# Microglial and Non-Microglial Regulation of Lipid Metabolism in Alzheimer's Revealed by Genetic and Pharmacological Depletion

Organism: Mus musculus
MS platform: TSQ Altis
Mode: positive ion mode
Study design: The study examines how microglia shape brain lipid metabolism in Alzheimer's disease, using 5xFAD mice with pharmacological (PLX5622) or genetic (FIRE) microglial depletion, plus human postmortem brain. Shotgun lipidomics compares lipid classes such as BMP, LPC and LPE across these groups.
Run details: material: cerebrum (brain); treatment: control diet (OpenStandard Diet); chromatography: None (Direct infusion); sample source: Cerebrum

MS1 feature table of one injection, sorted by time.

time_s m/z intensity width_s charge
4 823.5 3.7e5 19 -
4 970.9 2.6e5 23 -
5 854.6 4.6e5 18 -
5 875.3 1.9e5 4 -
6 577.0 3.3e5 21 -
7 996.2 2.2e5 9 -
7 937.9 2.1e5 7 -
7 958.4 2.1e5 4 -
8 646.5 2.7e5 17 -
8 867.4 2.5e5 7 -
8 939.6 2.3e5 21 -
8 892.0 2.2e5 14 -
8 883.2 1.9e5 9 -
9 915.1 4.3e5 5 -
9 625.9 3.5e5 6 -
9 665.6 2.2e5 8 -
9 656.7 2.1e5 7 -
9 654.8 2.0e5 9 -
9 635.7 1.9e5 9 -
10 640.5 4.6e5 12 -
10 748.2 4.5e5 16 -
10 615.1 2.7e5 9 -
10 889.3 2.4e5 10 -
10 902.2 2.3e5 5 -
10 924.2 2.0e5 7 -
10 945.9 2.0e5 7 -
11 924.7 2.7e5 12 -
11 971.4 2.5e5 16 -
11 686.5 2.5e5 15 -
11 869.8 2.5e5 17 -
11 958.8 2.3e5 4 -
11 910.9 2.2e5 8 -
11 659.9 2.2e5 7 -
11 893.1 2.1e5 15 -
11 909.0 1.8e5 23 -
11 642.7 1.8e5 17 -
12 593.0 3.3e5 23 -
12 830.1 2.6e5 12 -
12 615.9 2.2e5 17 -
12 570.9 2.1e5 11 -
